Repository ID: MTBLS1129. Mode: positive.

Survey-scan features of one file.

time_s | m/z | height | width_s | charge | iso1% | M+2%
475 | 229.142 | 8.2e3 | 3 | - | - | -
475 | 186.980 | 6.4e3 | 24 | - | - | -
476 | 91.505 | 1.7e4 | 24 | - | - | -
476 | 565.362 | 8.8e3 | 3 | 1 | 29 | -
476 | 99.513 | 1.5e4 | 24 | - | - | -
476 | 165.990 | 1.2e4 | 97 | - | - | -
476 | 472.361 | 8.0e3 | 12 | - | - | -
476 | 166.106 | 6.6e3 | 19 | - | - | -
476 | 893.554 | 6.5e3 | 34 | - | - | -
476 | 329.270 | 5.2e3 | 10 | 2 | 50 | -
476 | 653.315 | 1.2e4 | 3 | 1 | 33 | -
476 | 217.104 | 8.7e3 | 12 | - | - | -
476 | 328.319 | 8.1e3 | 3 | - | - | -
477 | 261.130 | 8.3e3 | 37 | - | - | -
477 | 383.207 | 4.9e3 | 4 | - | - | -
477 | 623.309 | 8.5e3 | 8 | 1 | 29 | -
477 | 667.557 | 7.8e3 | 3 | 1 | 43 | -
478 | 915.537 | 5.9e3 | 16 | - | - | -
478 | 473.298 | 1.3e4 | 4 | - | - | -
478 | 494.763 | 9.3e3 | 2 | - | - | -
479 | 322.347 | 1.2e4 | 4 | 1 | 28 | -
479 | 516.572 | 8.5e3 | 3 | - | - | -
479 | 536.405 | 8.4e3 | 4 | - | - | -
479 | 261.130 | 7.7e3 | 3 | - | - | -
480 | 732.551 | 8.6e3 | 9 | - | - | -
480 | 770.595 | 5.6e3 | 3 | - | - | -
480 | 229.139 | 8.4e3 | 10 | - | - | -
480 | 284.294 | 3.4e4 | 2 | - | - | -
480 | 125.985 | 3.3e4 | 1 | - | - | -
480 | 332.330 | 1.9e4 | 1 | - | - | -
480 | 256.262 | 1.7e4 | 2 | - | - | -
480 | 366.373 | 1.6e4 | 1 | - | - | -
480 | 310.310 | 1.3e4 | 1 | - | - | -
480 | 393.211 | 1.1e4 | 3 | - | - | -
480 | 280.095 | 6.9e3 | 8 | - | - | -
481 | 184.073 | 2.3e4 | 51 | - | - | -
481 | 377.241 | 1.8e4 | 3 | 1 | 23 | -
481 | 389.198 | 1.6e4 | 3 | 1 | 25 | 41
481 | 564.340 | 1.2e4 | 3 | 1 | 32 | -
481 | 561.412 | 1.1e4 | 6 | - | - | -
481 | 562.418 | 7.7e3 | 4 | - | - | -
481 | 387.195 | 5.1e3 | 3 | 1 | 27 | -
481 | 518.356 | 2.9e4 | 5 | 1 | 24 | -
481 | 746.599 | 1.5e4 | 45 | - | - | -
481 | 540.336 | 4.9e3 | 6 | - | - | -
481 | 540.535 | 2.5e4 | 4 | 1 | 32 | -
481 | 744.571 | 1.1e4 | 35 | - | - | -
481 | 760.863 | 8.7e3 | 24 | - | - | -
481 | 355.283 | 6.5e3 | 3 | - | - | -
481 | 678.502 | 6.4e3 | 17 | - | - | -
481 | 422.302 | 5.7e3 | 6 | 1 | 23 | -
481 | 280.098 | 4.7e3 | 3 | - | - | -
482 | 355.286 | 7.0e3 | 3 | - | - | -
482 | 563.426 | 1.6e4 | 3 | - | - | -
482 | 560.404 | 1.2e4 | 10 | - | - | -
482 | 560.409 | 1.2e4 | 4 | - | - | -
482 | 522.387 | 8.8e3 | 5 | - | - | -
482 | 229.142 | 8.5e3 | 6 | - | - | -
483 | 194.154 | 1.8e4 | 57 | - | - | -
483 | 538.420 | 1.6e4 | 1 | 1 | 30 | -
483 | 217.107 | 7.8e3 | 3 | - | - | -
483 | 489.360 | 8.6e3 | 73 | - | - | -
483 | 354.284 | 7.1e3 | 28 | - | - | -
484 | 220.023 | 4.8e3 | 2 | - | - | -
485 | 354.194 | 7.9e3 | 1 | - | - | -
485 | 586.418 | 9.1e3 | 7 | 1 | 40 | 14
485 | 381.298 | 7.8e3 | 3 | - | - | -
485 | 393.218 | 6.1e3 | 3 | 1 | 31 | -
486 | 796.519 | 7.9e3 | 23 | - | - | -
486 | 471.322 | 6.2e3 | 6 | - | - | -
487 | 236.073 | 6.8e3 | 8 | - | - | -
487 | 546.391 | 1.6e4 | 4 | 1 | 31 | 9
488 | 625.390 | 2.8e4 | 10 | 1 | 36 | -
488 | 889.523 | 1.2e4 | 24 | 1 | 46 | -
488 | 380.209 | 2.3e4 | 5 | 1 | 21 | 40
488 | 681.575 | 2.2e4 | 3 | 1 | 38 | 9
488 | 798.538 | 1.8e4 | 20 | - | - | -
488 | 835.603 | 1.3e4 | 7 | - | - | -
488 | 339.288 | 8.9e3 | 19 | - | - | -
488 | 261.130 | 8.5e3 | 9 | - | - | -
488 | 915.537 | 6.5e3 | 12 | - | - | -
488 | 305.157 | 5.7e3 | 48 | - | - | -
488 | 764.547 | 5.7e3 | 3 | - | - | -
488 | 638.450 | 5.5e3 | 4 | 1 | 48 | -
488 | 337.179 | 5.4e3 | 2 | - | - | -
488 | 868.536 | 5.0e3 | 7 | - | - | -
488 | 856.577 | 3.6e4 | 3 | 1 | 37 | 20
488 | 854.562 | 3.2e4 | 3 | 1 | 37 | -
488 | 872.536 | 3.2e4 | 4 | 1 | 41 | 23
488 | 794.585 | 3.0e4 | 3 | 1 | 24 | 72
488 | 808.867 | 2.6e4 | 3 | 1 | 7 | -
488 | 740.533 | 2.6e4 | 4 | 1 | 72 | -
488 | 802.522 | 2.1e4 | 3 | 1 | 39 | -
488 | 413.266 | 2.0e4 | 11 | 1 | 24 | -
488 | 339.182 | 1.8e4 | 4 | 1 | 19 | 34
488 | 812.591 | 1.8e4 | 3 | - | - | -
488 | 876.564 | 1.6e4 | 5 | - | - | -
488 | 666.478 | 1.4e4 | 4 | 1 | 35 | 22
488 | 848.537 | 1.3e4 | 7 | 1 | 27 | -
488 | 780.834 | 1.3e4 | 3 | - | - | -
488 | 742.553 | 1.2e4 | 2 | 1 | 40 | -
488 | 301.075 | 1.1e4 | 11 | - | - | -
488 | 793.564 | 1.1e4 | 3 | - | - | -
488 | 568.371 | 1.1e4 | 4 | 1 | 45 | -
488 | 378.209 | 9.4e3 | 5 | 1 | 23 | -
488 | 818.595 | 8.4e3 | 4 | 1 | 20 | -
488 | 469.230 | 7.7e3 | 3 | 1 | 19 | -
488 | 491.367 | 6.9e3 | 4 | - | - | -
488 | 878.579 | 6.9e3 | 4 | 1 | 31 | 50
488 | 732.595 | 5.8e3 | 6 | - | - | -
489 | 405.261 | 3.6e4 | 76 | - | - | -
489 | 483.245 | 2.9e4 | 3 | 1 | 20 | 7
489 | 700.488 | 2.4e4 | 3 | - | - | -
489 | 820.519 | 2.4e4 | 7 | 1 | 42 | -
489 | 792.571 | 2.4e4 | 3 | - | - | -
489 | 767.566 | 2.3e4 | 3 | - | - | -
489 | 745.477 | 1.9e4 | 3 | 1 | 52 | -
489 | 725.825 | 1.9e4 | 3 | - | - | -
489 | 783.074 | 1.8e4 | 3 | 1 | 8 | -
489 | 836.609 | 1.6e4 | 4 | 1 | 31 | 15
489 | 651.565 | 1.5e4 | 3 | 1 | 43 | -
489 | 816.579 | 1.5e4 | 4 | 1 | 29 | -
489 | 830.855 | 1.4e4 | 3 | - | - | -
489 | 790.561 | 1.4e4 | 4 | 1 | 36 | -
489 | 898.550 | 1.3e4 | 5 | 1 | 48 | -
489 | 846.533 | 1.1e4 | 10 | 1 | 32 | -
489 | 771.497 | 1.1e4 | 4 | 1 | 66 | 31
489 | 814.572 | 1.1e4 | 4 | 1 | 22 | -
489 | 714.501 | 8.6e3 | 4 | 1 | 32 | -
489 | 713.443 | 7.8e3 | 14 | - | - | -
489 | 805.060 | 7.4e3 | 3 | - | - | -
489 | 721.473 | 7.0e3 | 3 | 1 | 46 | -
489 | 327.227 | 6.9e3 | 3 | - | - | -
489 | 283.265 | 6.6e3 | 3 | - | - | -
489 | 447.250 | 6.5e3 | 8 | - | - | -
489 | 729.585 | 5.4e3 | 4 | - | - | -
489 | 461.264 | 2.1e4 | 10 | 1 | 20 | -
489 | 669.415 | 1.7e4 | 11 | 1 | 32 | -
489 | 814.561 | 9.8e3 | 3 | 1 | 25 | -
489 | 824.539 | 9.4e3 | 20 | - | - | -
489 | 421.276 | 7.1e3 | 3 | - | - | -
489 | 217.104 | 6.9e3 | 3 | - | - | -
489 | 585.410 | 6.7e3 | 3 | - | - | -
489 | 349.182 | 5.5e3 | 43 | - | - | -
489 | 776.509 | 5.5e3 | 3 | - | - | -
489 | 450.290 | 1.1e4 | 75 | 1 | 20 | -
490 | 473.264 | 3.6e4 | 5 | 1 | 19 | -
490 | 719.627 | 9.8e3 | 3 | 1 | 48 | 16
490 | 357.138 | 8.9e3 | 68 | - | - | -
490 | 512.504 | 8.0e3 | 4 | 1 | 41 | -
491 | 433.271 | 1.4e4 | 16 | 1 | 25 | -
491 | 421.268 | 7.2e3 | 11 | - | - | -
491 | 236.070 | 6.8e3 | 5 | - | - | -
491 | 447.306 | 6.3e3 | 5 | 1 | 30 | -
491 | 407.320 | 9.0e3 | 3 | - | - | -
491 | 365.301 | 5.5e3 | 3 | - | - | -
491 | 343.286 | 5.3e3 | 15 | - | - | -
492 | 185.115 | 7.8e3 | 61 | - | - | -
492 | 383.203 | 1.2e4 | 24 | 1 | 24 | -
492 | 236.073 | 6.9e3 | 3 | - | - | -
493 | 310.310 | 3.1e4 | 11 | 1 | 19 | -
493 | 351.287 | 7.9e3 | 3 | 1 | 22 | -
493 | 311.313 | 5.8e3 | 12 | - | - | -
493 | 284.295 | 3.4e4 | 4 | 1 | 20 | -
493 | 199.036 | 7.0e3 | 3 | - | - | -
493 | 496.377 | 6.9e3 | 3 | 1 | 29 | -
493 | 285.297 | 6.6e3 | 3 | - | - | -
494 | 762.588 | 1.5e4 | 17 | - | - | -
496 | 610.578 | 5.2e3 | 2 | 1 | 48 | -
497 | 217.107 | 8.8e3 | 7 | - | - | -
497 | 136.021 | 7.2e3 | 170 | - | - | -
497 | 473.264 | 2.2e4 | 8 | 1 | 23 | -
497 | 431.310 | 7.3e3 | 3 | - | - | -
497 | 516.385 | 5.3e3 | 21 | - | - | -
497 | 336.324 | 5.2e3 | 4 | - | - | -
498 | 724.524 | 7.4e3 | 5 | - | - | -
498 | 568.423 | 7.0e3 | 3 | 1 | 50 | -
498 | 568.430 | 7.3e3 | 3 | 1 | 48 | -
498 | 166.102 | 7.1e3 | 3 | - | - | -
498 | 428.334 | 6.9e3 | 24 | - | - | -
500 | 359.240 | 8.8e3 | 62 | - | - | -
500 | 229.139 | 1.0e4 | 4 | - | - | -
500 | 261.130 | 9.2e3 | 9 | - | - | -
500 | 354.284 | 8.0e3 | 37 | - | - | -
500 | 236.070 | 7.7e3 | 15 | - | - | -
500 | 834.589 | 6.1e3 | 3 | - | - | -
502 | 425.214 | 1.0e4 | 43 | - | - | -
502 | 312.091 | 6.1e3 | 4 | 1 | 21 | 24
502 | 341.303 | 1.5e4 | 3 | 1 | 23 | -
502 | 685.433 | 1.2e4 | 10 | 1 | 47 | 11
502 | 149.082 | 5.8e3 | 50 | - | - | -
503 | 406.261 | 7.1e3 | 3 | - | - | -
503 | 633.148 | 6.8e3 | 2 | 1 | 61 | 41
504 | 663.451 | 2.0e4 | 12 | - | - | -
504 | 708.502 | 1.9e4 | 18 | 1 | 44 | -
504 | 248.055 | 4.8e3 | 4 | - | - | -
505 | 522.594 | 1.4e4 | 4 | 1 | 41 | 8
505 | 766.568 | 1.3e4 | 20 | 1 | 39 | -
505 | 220.023 | 5.2e3 | 3 | - | - | -
506 | 419.349 | 6.8e3 | 2 | 1 | 31 | -
507 | 776.583 | 5.7e3 | 3 | - | - | -
507 | 217.107 | 9.4e3 | 4 | - | - | -
507 | 118.122 | 9.4e3 | 8 | - | - | -
508 | 229.139 | 9.9e3 | 4 | - | - | -
508 | 737.513 | 5.7e3 | 5 | 1 | 49 | -
508 | 567.379 | 5.0e3 | 3 | 1 | 36 | -
509 | 688.533 | 1.8e4 | 4 | 1 | 46 | 14
509 | 693.488 | 1.0e4 | 4 | 1 | 40 | -
509 | 236.073 | 6.9e3 | 1 | - | - | -
510 | 644.508 | 2.1e4 | 4 | 1 | 39 | 8
510 | 649.462 | 1.8e4 | 4 | 1 | 37 | -
510 | 284.295 | 2.8e4 | 2 | - | - | -
510 | 332.329 | 1.4e4 | 2 | - | - | -
510 | 312.323 | 1.2e4 | 2 | - | - | -
510 | 393.209 | 1.2e4 | 2 | - | - | -
510 | 280.096 | 1.0e4 | 2 | - | - | -
510 | 382.312 | 5.1e3 | 3 | - | - | -
511 | 605.436 | 3.3e4 | 4 | 1 | 32 | -
511 | 600.482 | 2.2e4 | 3 | 1 | 32 | 7
511 | 561.413 | 3.5e4 | 4 | 1 | 32 | 6
511 | 556.456 | 1.9e4 | 3 | 1 | 33 | 6
511 | 229.142 | 1.1e4 | 12 | - | - | -
511 | 217.104 | 9.4e3 | 3 | - | - | -
511 | 584.488 | 6.5e3 | 3 | 1 | 43 | -
511 | 512.427 | 6.3e3 | 4 | 1 | 37 | -
511 | 471.332 | 5.0e3 | 27 | - | - | -
511 | 517.386 | 2.4e4 | 4 | 1 | 29 | 6
511 | 473.359 | 9.3e3 | 3 | - | - | -
511 | 540.460 | 6.6e3 | 4 | - | - | -
511 | 247.167 | 5.1e3 | 31 | - | - | -
512 | 261.130 | 9.4e3 | 2 | - | - | -
512 | 236.070 | 6.8e3 | 3 | - | - | -
512 | 125.085 | 2.3e4 | 88 | - | - | -
513 | 166.105 | 7.7e3 | 30 | - | - | -
513 | 383.313 | 5.2e3 | 2 | - | - | -
514 | 217.104 | 9.3e3 | 13 | - | - | -
514 | 236.073 | 7.2e3 | 3 | - | - | -
515 | 361.234 | 8.0e3 | 14 | - | - | -
515 | 409.328 | 7.5e3 | 3 | 1 | 31 | -
515 | 166.107 | 7.6e3 | 3 | - | - | -
515 | 413.474 | 2.2e4 | 3 | 1 | 7 | -
515 | 149.023 | 1.4e4 | 3 | - | - | -
515 | 429.239 | 7.0e3 | 3 | 1 | 27 | 12
515 | 248.055 | 5.0e3 | 17 | - | - | -
516 | 166.104 | 7.8e3 | 4 | - | - | -
516 | 494.321 | 5.6e3 | 3 | - | - | -
517 | 229.142 | 9.4e3 | 3 | - | - | -
518 | 732.551 | 2.8e4 | 24 | 1 | 38 | -
518 | 550.626 | 9.7e3 | 5 | 1 | 38 | -
518 | 261.130 | 9.3e3 | 46 | - | - | -
518 | 494.315 | 5.2e3 | 13 | - | - | -
519 | 625.390 | 6.7e3 | 13 | - | - | -
519 | 754.533 | 1.6e4 | 14 | 1 | 40 | -
520 | 234.040 | 2.3e4 | 153 | 1 | 14 | -
520 | 459.301 | 7.8e3 | 3 | 1 | 28 | -
520 | 357.140 | 6.8e3 | 5 | - | - | -
520 | 220.026 | 6.2e3 | 5 | 1 | 16 | -
522 | 166.102 | 6.7e3 | 3 | - | - | -
523 | 229.139 | 8.1e3 | 6 | - | - | -
525 | 357.138 | 5.7e3 | 37 | - | - | -
527 | 806.562 | 8.1e3 | 20 | - | - | -
528 | 463.375 | 6.3e3 | 3 | 1 | 27 | -
528 | 488.355 | 7.7e3 | 4 | - | - | -
529 | 217.104 | 7.7e3 | 3 | - | - | -
529 | 229.142 | 7.3e3 | 3 | - | - | -
530 | 312.326 | 1.2e4 | 4 | 1 | 21 | -
531 | 229.139 | 6.7e3 | 4 | - | - | -
532 | 441.299 | 5.5e3 | 7 | 1 | 34 | -
532 | 520.508 | 5.0e3 | 8 | 1 | 46 | 24
533 | 781.555 | 5.1e3 | 3 | - | - | -
540 | 284.292 | 2.5e4 | 1 | - | - | -
540 | 336.190 | 1.7e4 | 2 | - | - | -
540 | 312.325 | 1.5e4 | 2 | - | - | -
540 | 310.311 | 1.2e4 | 2 | - | - | -
540 | 140.998 | 9.8e3 | 1 | - | - | -
540 | 167.991 | 6.6e3 | 2 | - | - | -
540 | 318.926 | 5.8e3 | 2 | - | - | -
541 | 125.082 | 2.1e4 | 4 | - | - | -
541 | 220.023 | 6.3e3 | 19 | - | - | -
541 | 488.356 | 5.4e3 | 10 | - | - | -
541 | 576.407 | 6.3e3 | 19 | - | - | -
542 | 229.142 | 6.1e3 | 6 | - | - | -
549 | 537.342 | 6.0e3 | 3 | 1 | 37 | -
549 | 220.026 | 5.5e3 | 2 | - | - | -
550 | 217.107 | 7.4e3 | 3 | - | - | -
553 | 229.142 | 5.9e3 | 9 | - | - | -
554 | 125.082 | 2.2e4 | 4 | - | - | -
555 | 576.415 | 4.8e3 | 3 | - | - | -
556 | 220.023 | 5.6e3 | 7 | 1 | 16 | -
557 | 147.931 | 1.9e4 | 77 | - | - | -
558 | 220.026 | 5.8e3 | 2 | - | - | -
559 | 149.931 | 1.8e4 | 73 | - | - | -
561 | 229.142 | 7.0e3 | 3 | - | - | -
563 | 581.366 | 5.1e3 | 23 | - | - | -
564 | 576.410 | 5.3e3 | 8 | - | - | -
565 | 532.384 | 5.5e3 | 7 | - | - | -
565 | 229.142 | 6.0e3 | 2 | - | - | -
566 | 220.023 | 5.6e3 | 11 | - | - | -
566 | 429.372 | 2.3e4 | 3 | 1 | 30 | 6
569 | 102.091 | 5.5e3 | 40 | - | - | -
570 | 284.295 | 3.0e4 | 2 | - | - | -
570 | 209.200 | 2.6e4 | 3 | - | - | -
570 | 332.331 | 1.9e4 | 2 | - | - | -
570 | 312.325 | 1.6e4 | 1 | - | - | -
570 | 338.341 | 1.5e4 | 2 | 1 | 19 | -
570 | 310.309 | 1.0e4 | 3 | - | - | -
570 | 140.998 | 1.0e4 | 2 | - | - | -
571 | 125.085 | 2.5e4 | 27 | - | - | -
571 | 537.337 | 8.4e3 | 43 | 1 | 35 | -
571 | 166.104 | 7.6e3 | 53 | - | - | -
571 | 581.364 | 5.9e3 | 15 | - | - | -
571 | 405.260 | 9.9e3 | 39 | - | - | -
571 | 761.583 | 6.0e3 | 28 | 1 | 24 | -
571 | 359.239 | 5.3e3 | 3 | - | - | -
572 | 229.139 | 7.9e3 | 8 | - | - | -
574 | 229.142 | 8.4e3 | 4 | - | - | -
576 | 236.070 | 4.8e3 | 14 | - | - | -
576 | 576.409 | 5.4e3 | 10 | 1 | 43 | -
577 | 217.104 | 1.0e4 | 37 | - | - | -
577 | 810.594 | 6.0e3 | 50 | 1 | 44 | -
580 | 166.106 | 7.2e3 | 3 | - | - | -
580 | 780.545 | 5.1e3 | 6 | - | - | -
581 | 229.139 | 7.9e3 | 7 | - | - | -
583 | 581.366 | 5.6e3 | 9 | 1 | 34 | -
583 | 576.408 | 6.0e3 | 21 | - | - | -
584 | 780.544 | 4.7e3 | 1 | - | - | -
584 | 429.372 | 9.3e3 | 5 | 1 | 31 | -
584 | 220.023 | 5.9e3 | 14 | - | - | -
585 | 780.546 | 5.0e3 | 9 | - | - | -
587 | 229.142 | 7.9e3 | 2 | - | - | -
587 | 261.130 | 9.1e3 | 36 | - | - | -
587 | 123.091 | 1.5e4 | 145 | - | - | -
589 | 808.577 | 5.7e3 | 19 | - | - | -
590 | 581.364 | 5.3e3 | 8 | - | - | -
590 | 229.139 | 8.0e3 | 2 | - | - | -
597 | 229.139 | 7.9e3 | 3 | - | - | -
600 | 332.331 | 1.9e4 | 4 | - | - | -
600 | 140.998 | 1.2e4 | 2 | - | - | -
600 | 338.342 | 1.2e4 | 2 | - | - | -
600 | 312.322 | 9.8e3 | 2 | - | - | -
600 | 316.930 | 9.1e3 | 3 | - | - | -
600 | 167.992 | 8.0e3 | 2 | - | - | -
601 | 581.365 | 5.9e3 | 17 | 1 | 37 | -
601 | 359.241 | 5.0e3 | 27 | 1 | 23 | -
602 | 229.139 | 9.5e3 | 2 | - | - | -
602 | 166.106 | 8.0e3 | 28 | - | - | -
602 | 786.597 | 7.2e3 | 42 | - | - | -
603 | 220.026 | 5.4e3 | 3 | - | - | -
603 | 220.023 | 6.0e3 | 24 | - | - | -
604 | 808.580 | 8.0e3 | 30 | 1 | 50 | -
604 | 576.408 | 6.7e3 | 19 | - | - | -
605 | 783.565 | 7.4e3 | 32 | - | - | -
606 | 783.559 | 6.6e3 | 3 | - | - | -
607 | 558.483 | 5.7e3 | 5 | 1 | 48 | -
610 | 217.104 | 1.2e4 | 53 | - | - | -
610 | 229.139 | 9.0e3 | 7 | - | - | -
611 | 449.285 | 1.3e4 | 46 | - | - | -
612 | 445.365 | 7.0e3 | 5 | 1 | 30 | -
612 | 488.355 | 5.3e3 | 50 | - | - | -
613 | 229.142 | 8.9e3 | 4 | - | - | -
613 | 236.070 | 5.8e3 | 19 | - | - | -
614 | 537.338 | 8.8e3 | 22 | 1 | 32 | -
614 | 261.130 | 1.1e4 | 25 | 1 | 12 | -
615 | 229.139 | 9.2e3 | 11 | - | - | -
615 | 810.592 | 4.8e3 | 6 | - | - | -
624 | 236.073 | 5.9e3 | 5 | - | - | -
624 | 576.404 | 5.7e3 | 3 | - | - | -
625 | 229.142 | 8.5e3 | 2 | - | - | -
625 | 488.359 | 4.8e3 | 8 | - | - | -
626 | 236.070 | 6.3e3 | 10 | 1 | 15 | -
628 | 220.023 | 6.4e3 | 8 | - | - | -
628 | 226.952 | 5.3e3 | 10 | - | - | -
629 | 236.070 | 6.1e3 | 3 | - | - | -
629 | 229.142 | 5.0e3 | 2 | - | - | -
630 | 369.348 | 1.8e4 | 2 | - | - | -
630 | 336.189 | 1.4e4 | 2 | - | - | -
630 | 140.997 | 9.4e3 | 3 | - | - | -
631 | 111.091 | 2.0e4 | 4 | 1 | 9 | -
631 | 138.102 | 1.2e4 | 7 | - | - | -
631 | 125.086 | 3.6e4 | 17 | - | - | -
631 | 150.102 | 9.3e3 | 7 | - | - | -
631 | 109.076 | 7.5e3 | 146 | - | - | -
631 | 149.082 | 5.8e3 | 117 | - | - | -
631 | 97.076 | 1.3e4 | 4 | - | - | -
633 | 488.356 | 5.8e3 | 7 | - | - | -
634 | 185.114 | 1.1e4 | 5 | - | - | -
634 | 359.238 | 1.9e4 | 3 | 1 | 17 | -
634 | 326.876 | 6.1e3 | 3 | 1 | 20 | -
635 | 106.059 | 3.3e4 | 2 | - | - | -
635 | 361.235 | 2.2e4 | 3 | - | - | -
635 | 145.264 | 1.8e4 | 1 | - | - | -
635 | 121.966 | 1.6e4 | 2 | - | - | -
635 | 236.070 | 1.5e4 | 2 | - | - | -
635 | 149.931 | 1.4e4 | 2 | - | - | -
635 | 218.148 | 8.3e3 | 3 | - | - | -
635 | 301.073 | 7.9e3 | 3 | - | - | -
635 | 123.964 | 7.5e3 | 2 | - | - | -
635 | 447.904 | 6.0e3 | 2 | - | - | -
635 | 254.138 | 5.6e3 | 3 | - | - | -
635 | 425.213 | 5.5e3 | 3 | - | - | -
